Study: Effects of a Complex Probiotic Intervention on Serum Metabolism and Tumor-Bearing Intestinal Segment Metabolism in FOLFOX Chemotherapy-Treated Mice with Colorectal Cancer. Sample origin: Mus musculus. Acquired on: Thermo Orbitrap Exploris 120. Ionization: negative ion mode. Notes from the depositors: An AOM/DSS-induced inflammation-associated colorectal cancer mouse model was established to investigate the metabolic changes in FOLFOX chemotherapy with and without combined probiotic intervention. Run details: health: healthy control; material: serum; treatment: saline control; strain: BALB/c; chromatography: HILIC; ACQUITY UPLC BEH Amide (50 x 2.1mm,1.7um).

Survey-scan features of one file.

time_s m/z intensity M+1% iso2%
118 676.321 5.8e5 - -
118 435.250 4.1e5 - -
119 95.615 1.1e6 - -
119 564.329 9.8e5 - -
119 119.298 8.9e5 - -
119 660.348 8.6e5 - -
119 494.322 7.0e5 - -
119 760.510 4.2e5 - -
119 877.572 4.1e5 - -
119 177.040 3.8e5 - -
119 121.029 2.8e5 - -
119 144.587 2.7e5 - -
119 283.067 1.9e5 - -
119 537.329 1.7e6 25 -
119 576.329 1.4e6 37 -
119 116.631 1.2e6 - -
119 280.235 8.5e5 - -
119 138.587 6.4e5 - -
119 298.069 2.4e5 - -
119 210.016 2.4e5 - -
119 245.092 1.6e5 - -
120 134.894 1.7e6 - -
120 652.320 1.6e6 27 -
120 409.234 1.2e6 - -
120 119.034 1.1e6 - -
120 568.394 1.1e6 27 -
120 284.266 7.5e5 - -
120 831.499 7.2e5 54 -
120 904.564 5.8e5 - -
120 999.637 5.5e5 45 -
120 253.216 5.3e5 - -
120 158.082 4.0e5 - -
120 113.024 3.2e5 - -
120 211.108 3.0e5 - -
120 109.040 3.0e5 - -
120 85.029 2.9e5 - -
120 97.040 2.5e5 - -
120 133.050 2.4e5 - -
121 494.359 1.6e6 - -
121 973.620 1.6e6 - -
121 117.055 1.1e6 - -
121 158.060 8.1e5 - -
121 156.990 7.5e5 - -
121 810.525 6.3e5 - -
121 132.867 4.1e5 - -
121 498.261 3.0e5 - -
121 135.894 2.2e5 - -
121 466.293 1.4e6 - -
121 90.027 1.3e6 - -
121 528.285 5.8e5 - -
121 186.113 4.8e5 - -
121 395.099 4.5e5 - -
121 201.025 4.0e5 - -
121 151.061 3.9e5 - -
121 588.259 3.6e5 - -
121 631.250 3.1e5 - -
121 134.865 2.4e5 - -
121 604.232 2.4e5 - -
121 125.899 2.0e5 - -
121 590.255 1.7e5 - -
121 538.350 1.7e5 - -
122 526.313 1.7e6 24 -
122 171.027 9.3e5 - -
122 947.605 7.6e5 - -
122 570.339 6.9e5 34 -
122 92.033 5.8e5 - -
122 534.236 4.8e5 - -
122 275.057 4.1e5 - -
122 615.276 3.6e5 50 -
122 226.995 2.3e5 - -
122 417.321 1.1e5 - -
122 300.066 9.0e4 - -
123 516.321 1.1e6 - -
123 543.339 1.1e6 - -
123 617.272 7.1e5 - -
123 249.078 6.3e5 - -
123 561.254 5.9e5 - -
123 929.561 5.3e5 - -
123 277.023 5.1e5 - -
123 510.235 4.6e5 - -
123 329.169 4.4e5 - -
123 526.209 4.4e5 - -
123 564.290 4.2e5 - -
123 146.982 4.0e5 - -
123 267.071 3.9e5 - -
123 550.209 3.7e5 - -
123 529.288 3.3e5 - -
123 217.052 2.7e5 - -
123 788.540 1.3e5 - -
123 605.319 1.3e5 - -
123 247.062 1.1e5 - -
123 240.035 1.1e5 - -
123 537.254 7.2e5 - -
123 474.261 5.6e5 - -
123 553.228 5.3e5 - -
123 270.974 4.7e5 - -
123 632.354 4.3e5 - -
123 464.313 3.2e5 - -
123 450.260 2.8e5 - -
123 288.985 2.7e5 - -
